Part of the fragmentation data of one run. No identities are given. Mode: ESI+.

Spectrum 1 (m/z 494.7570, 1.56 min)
peak(104.1073, 0.11)
peak(184.0738, 1.00)
peak(440.3591, 0.44)
peak(458.3693, 0.51)
peak(459.3484, 0.11)
peak(476.3173, 0.46)
peak(476.3665, 0.46)
peak(477.3590, 0.23)
peak(477.3683, 0.57)

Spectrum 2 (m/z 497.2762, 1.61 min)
peak(86.0980, 0.06)
peak(104.1081, 0.30)
peak(105.1112, 0.11)
peak(125.0004, 0.10)
peak(166.0627, 0.04)
peak(184.0733, 1.00)
peak(185.0765, 0.47)
peak(258.1101, 0.05)
peak(259.1143, 0.02)
peak(313.2744, 0.04)
peak(314.2784, 0.12)
peak(420.2603, 0.05)
peak(478.3306, 0.04)
peak(479.3338, 0.87)
peak(495.7624, 0.08)

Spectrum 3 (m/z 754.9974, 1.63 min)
peak(104.1065, 0.05)
peak(184.0735, 0.05)
peak(459.2495, 0.15)
peak(478.3337, 0.07)
peak(496.3421, 0.69)
peak(518.3207, 1.00)
peak(519.3265, 0.03)
peak(754.9929, 0.63)

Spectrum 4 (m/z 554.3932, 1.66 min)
peak(104.1076, 0.02)
peak(184.0734, 0.10)
peak(478.3292, 0.07)
peak(496.3405, 1.00)
peak(554.3922, 0.15)

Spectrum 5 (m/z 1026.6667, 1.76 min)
peak(104.1068, 0.07)
peak(459.2558, 0.07)
peak(518.3248, 0.72)
peak(522.3787, 0.14)
peak(523.3643, 0.15)
peak(524.3504, 0.09)
peak(532.3412, 0.25)
peak(532.3708, 0.07)
peak(534.2832, 0.19)
peak(534.3214, 0.15)
peak(544.3438, 0.82)
peak(545.3322, 0.07)
peak(545.3538, 0.07)
peak(546.3458, 0.09)
peak(560.3041, 0.34)
peak(560.3420, 0.06)
peak(1013.6497, 0.32)
peak(1026.6599, 1.00)

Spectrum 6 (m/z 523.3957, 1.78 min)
peak(86.0971, 0.03)
peak(104.1071, 0.20)
peak(105.1103, 0.05)
peak(124.9998, 0.05)
peak(184.0733, 1.00)
peak(185.0762, 0.27)
peak(258.1100, 0.02)
peak(340.2937, 0.06)
peak(446.2721, 0.03)
peak(505.3491, 0.63)
peak(521.6898, 0.05)

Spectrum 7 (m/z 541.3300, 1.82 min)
peak(104.1056, 0.06)
peak(219.1760, 0.04)
peak(262.9964, 0.01)
peak(281.2474, 0.03)
peak(317.2688, 0.01)
peak(339.2800, 0.01)
peak(438.2017, 0.01)
peak(445.1845, 0.03)
peak(445.2649, 0.01)
peak(483.3577, 0.01)
peak(483.3750, 0.02)
peak(504.3403, 0.08)
peak(505.4086, 0.04)
peak(505.4361, 0.02)
peak(511.7949, 0.05)
peak(523.4385, 0.15)
peak(524.4118, 0.02)
peak(541.3290, 1.00)

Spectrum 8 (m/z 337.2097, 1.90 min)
peak(59.0626, 0.89)
peak(89.0590, 0.17)
peak(90.0569, 0.04)
peak(133.0907, 0.05)
peak(151.0960, 0.68)
peak(152.0999, 0.38)
peak(169.1584, 0.08)
peak(170.1653, 0.10)
peak(170.9926, 0.05)
peak(201.0443, 0.04)
peak(239.0545, 0.05)
peak(279.0911, 0.24)
peak(302.2957, 0.07)
peak(319.1966, 1.00)
peak(319.2879, 0.06)
peak(320.2906, 0.53)
peak(335.1550, 0.06)
peak(337.2109, 0.67)

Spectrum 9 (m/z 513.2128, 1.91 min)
peak(104.1080, 0.03)
peak(105.1115, 0.02)
peak(106.1084, 0.02)
peak(184.0728, 0.15)
peak(185.0781, 0.06)
peak(186.0786, 0.09)
peak(187.0825, 0.04)
peak(442.3875, 0.04)
peak(455.7165, 0.03)
peak(457.1536, 1.00)
peak(460.3701, 0.03)
peak(460.3946, 0.02)
peak(477.3838, 0.02)
peak(478.3959, 0.02)
peak(495.3557, 0.09)
peak(496.4113, 0.07)
peak(513.2084, 0.49)

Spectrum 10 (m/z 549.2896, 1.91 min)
peak(59.0639, 0.25)
peak(104.1077, 0.26)
peak(105.1114, 0.06)
peak(119.0878, 0.28)
peak(120.0874, 0.09)
peak(133.0644, 0.09)
peak(184.0745, 0.59)
peak(185.0776, 0.20)
peak(263.1197, 0.06)
peak(264.1317, 0.12)
peak(398.2010, 0.08)
peak(412.1805, 0.11)
peak(437.2100, 0.07)
peak(489.2312, 0.06)
peak(490.2436, 0.92)
peak(530.3651, 0.07)
peak(531.3707, 0.33)
peak(532.2827, 1.00)

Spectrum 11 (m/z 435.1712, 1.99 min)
peak(57.0721, 0.01)
peak(83.0532, 0.02)
peak(117.0130, 0.08)
peak(129.0119, 0.02)
peak(147.0202, 0.03)
peak(147.1117, 0.02)
peak(165.0347, 0.10)
peak(183.0397, 0.13)
peak(183.0593, 0.03)
peak(198.9869, 0.06)
peak(229.0025, 0.47)
peak(377.1565, 0.04)
peak(379.0911, 0.06)
peak(379.1117, 0.17)
peak(435.1732, 1.00)

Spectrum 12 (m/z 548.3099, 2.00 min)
peak(104.1071, 0.05)
peak(119.0855, 0.23)
peak(133.0648, 0.05)
peak(184.0724, 0.09)
peak(263.1277, 0.08)
peak(307.1175, 0.04)
peak(397.2021, 0.10)
peak(411.1808, 0.05)
peak(489.2386, 0.14)
peak(530.3625, 0.05)
peak(531.2754, 1.00)
peak(548.3144, 0.95)

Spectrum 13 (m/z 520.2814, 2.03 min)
peak(171.1173, 0.02)
peak(184.0714, 0.06)
peak(227.0514, 0.02)
peak(257.0586, 0.04)
peak(283.1146, 0.05)
peak(313.1202, 0.21)
peak(447.1919, 0.33)
peak(461.2485, 0.02)
peak(503.2548, 1.00)
peak(520.2843, 0.11)

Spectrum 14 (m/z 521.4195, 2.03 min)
peak(184.0745, 0.08)
peak(259.0171, 0.07)
peak(313.1150, 0.07)
peak(313.1278, 0.07)
peak(314.1207, 0.12)
peak(341.1765, 0.05)
peak(387.2947, 0.06)
peak(401.2047, 0.04)
peak(405.3841, 0.05)
peak(448.1928, 0.30)
peak(465.1795, 0.30)
peak(467.3882, 0.15)
peak(473.2663, 0.11)
peak(485.4068, 0.08)
peak(503.4154, 0.61)
peak(504.2601, 1.00)
peak(510.3644, 0.27)
peak(521.4227, 0.72)

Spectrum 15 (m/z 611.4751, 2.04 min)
peak(280.2234, 0.06)
peak(434.3419, 0.10)
peak(436.3504, 0.06)
peak(436.3725, 0.09)
peak(461.3577, 0.05)
peak(510.3575, 0.35)
peak(510.3878, 0.04)
peak(511.3545, 0.04)
peak(524.3928, 0.11)
peak(540.4567, 0.06)
peak(549.3063, 0.07)
peak(553.2458, 0.04)
peak(558.4556, 0.38)
peak(575.4624, 0.06)
peak(576.4728, 1.00)
peak(593.3386, 0.06)
peak(594.4756, 0.83)
peak(611.4662, 0.49)

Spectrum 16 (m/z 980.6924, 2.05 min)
peak(473.2647, 0.07)
peak(492.3396, 0.10)
peak(532.3381, 1.00)
peak(533.3298, 0.02)
peak(980.7047, 0.71)

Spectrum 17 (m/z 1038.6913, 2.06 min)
peak(119.0875, 0.03)
peak(397.2115, 0.04)
peak(398.1989, 0.03)
peak(412.1791, 0.03)
peak(507.3674, 0.02)
peak(508.3768, 1.00)
peak(531.2734, 0.30)
peak(532.2787, 0.61)
peak(532.3608, 0.03)
peak(533.2824, 0.53)
peak(548.3025, 0.17)
peak(549.3069, 0.28)
peak(550.3050, 0.21)

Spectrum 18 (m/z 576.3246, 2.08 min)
peak(88.1133, 0.11)
peak(119.0856, 0.08)
peak(133.0643, 0.02)
peak(235.1478, 0.01)
peak(263.1281, 0.03)
peak(307.1259, 0.01)
peak(397.1979, 0.03)
peak(411.1833, 0.03)
peak(531.2759, 0.25)
peak(558.4501, 0.01)
peak(574.4816, 0.01)
peak(576.3280, 1.00)

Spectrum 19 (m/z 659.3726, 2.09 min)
peak(87.0568, 0.13)
peak(112.0868, 0.02)
peak(128.1164, 0.02)
peak(129.0813, 0.01)
peak(129.1026, 0.46)
peak(133.0859, 0.05)
peak(177.1149, 0.04)
peak(460.2826, 0.04)
peak(553.2515, 0.02)
peak(553.2616, 0.04)
peak(623.2753, 0.02)
peak(659.3732, 1.00)

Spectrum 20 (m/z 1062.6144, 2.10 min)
peak(473.2674, 0.12)
peak(530.3576, 0.04)
peak(532.3412, 1.00)
peak(553.2415, 0.03)
peak(553.2810, 0.03)
peak(554.2528, 0.08)
peak(1062.6177, 0.45)

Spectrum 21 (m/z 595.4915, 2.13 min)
peak(121.1066, 0.05)
peak(184.0738, 0.14)
peak(391.3554, 0.08)
peak(399.3124, 0.06)
peak(405.3702, 0.10)
peak(419.3461, 0.06)
peak(447.3795, 0.06)
peak(463.3908, 0.13)
peak(535.3609, 0.05)
peak(537.3843, 0.05)
peak(541.4584, 0.15)
peak(559.4741, 0.42)
peak(559.5109, 0.07)
peak(560.4728, 0.21)
peak(577.4829, 1.00)
peak(577.5096, 0.18)
peak(578.4915, 0.21)
peak(595.4919, 0.89)

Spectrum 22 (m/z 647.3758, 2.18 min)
peak(58.0660, 0.02)
peak(105.0677, 0.02)
peak(116.1449, 0.05)
peak(117.1016, 0.25)
peak(159.1198, 0.03)
peak(184.0732, 0.05)
peak(471.1104, 0.02)
peak(503.2379, 0.04)
peak(531.0968, 0.04)
peak(531.1236, 0.18)
peak(531.2786, 0.08)
peak(553.2523, 0.05)
peak(562.3304, 0.11)
peak(587.1856, 0.51)
peak(587.2136, 0.04)
peak(587.2638, 0.03)
peak(615.4486, 0.02)
peak(647.3784, 1.00)

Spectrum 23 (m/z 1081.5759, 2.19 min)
peak(119.0852, 0.03)
peak(120.0874, 0.02)
peak(264.1257, 0.01)
peak(308.1142, 0.01)
peak(397.2014, 0.03)
peak(398.2003, 0.03)
peak(399.2073, 0.02)
peak(411.1850, 0.01)
peak(413.1841, 0.02)
peak(531.2751, 0.24)
peak(532.2742, 0.60)
peak(533.2834, 0.52)
peak(534.2823, 0.20)
peak(548.2996, 0.09)
peak(549.3076, 0.22)
peak(550.3095, 0.19)
peak(551.3107, 0.10)
peak(1081.5726, 1.00)

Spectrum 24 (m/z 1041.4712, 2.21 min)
peak(510.3524, 0.02)
peak(511.3531, 0.05)
peak(546.3527, 0.04)
peak(553.2538, 1.00)
peak(1041.4613, 0.63)

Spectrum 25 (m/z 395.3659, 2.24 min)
peak(89.0598, 0.20)
peak(90.0648, 0.06)
peak(133.0841, 0.11)
peak(134.0916, 0.11)
peak(151.0947, 0.05)
peak(178.1146, 0.05)
peak(195.1227, 0.80)
peak(196.1276, 0.54)
peak(295.1901, 0.04)
peak(295.1996, 0.14)
peak(295.2137, 0.04)
peak(313.1654, 0.14)
peak(335.1905, 0.05)
peak(335.2560, 0.05)
peak(354.1910, 0.04)
peak(354.2054, 0.08)
peak(354.2374, 0.20)
peak(378.3323, 1.00)

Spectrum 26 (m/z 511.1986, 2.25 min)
peak(86.0997, 0.01)
peak(104.1054, 0.01)
peak(105.1053, 0.01)
peak(184.0722, 0.09)
peak(185.0757, 0.02)
peak(325.2132, 0.01)
peak(327.2879, 0.01)
peak(455.1378, 0.23)
peak(476.2315, 0.01)
peak(492.3369, 0.01)
peak(493.3520, 0.03)
peak(493.3838, 0.01)
peak(511.1979, 1.00)

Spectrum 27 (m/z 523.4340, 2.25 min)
peak(59.0602, 0.06)
peak(104.1041, 0.02)
peak(184.0726, 0.63)
peak(185.0770, 0.09)
peak(295.1943, 0.04)
peak(407.3166, 0.06)
peak(419.3238, 0.09)
peak(463.2626, 0.02)
peak(463.3044, 0.16)
peak(463.3233, 0.07)
peak(469.3951, 0.02)
peak(487.4147, 0.32)
peak(505.3517, 0.14)
peak(505.3683, 0.20)
peak(505.4041, 0.07)
peak(505.4256, 0.61)
peak(505.4635, 0.05)
peak(523.4343, 1.00)

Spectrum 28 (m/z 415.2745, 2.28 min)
peak(119.0845, 0.12)
peak(295.1962, 1.00)
peak(296.2003, 0.04)
peak(313.2138, 0.03)
peak(355.2177, 0.30)
peak(355.2623, 0.03)
peak(415.2805, 0.24)

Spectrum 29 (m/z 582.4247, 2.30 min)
peak(184.0730, 0.10)
peak(506.3619, 0.06)
peak(524.3734, 1.00)
peak(582.4255, 0.17)

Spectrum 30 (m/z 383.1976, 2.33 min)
peak(81.0745, 0.01)
peak(83.0502, 0.05)
peak(119.0879, 0.05)
peak(119.1101, 0.01)
peak(133.0662, 0.02)
peak(142.0791, 0.01)
peak(147.0783, 0.01)
peak(147.1152, 0.01)
peak(159.0219, 0.01)
peak(195.0384, 0.03)
peak(197.1231, 0.01)
peak(211.0595, 0.02)
peak(301.1234, 0.01)
peak(301.1456, 0.12)
peak(301.2142, 0.05)
peak(323.1851, 0.02)
peak(353.1899, 0.02)
peak(383.1989, 1.00)

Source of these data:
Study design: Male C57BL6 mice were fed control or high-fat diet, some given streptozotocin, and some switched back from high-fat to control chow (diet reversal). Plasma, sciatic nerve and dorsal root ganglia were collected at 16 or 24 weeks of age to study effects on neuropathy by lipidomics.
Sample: run type: pooled QC
Study: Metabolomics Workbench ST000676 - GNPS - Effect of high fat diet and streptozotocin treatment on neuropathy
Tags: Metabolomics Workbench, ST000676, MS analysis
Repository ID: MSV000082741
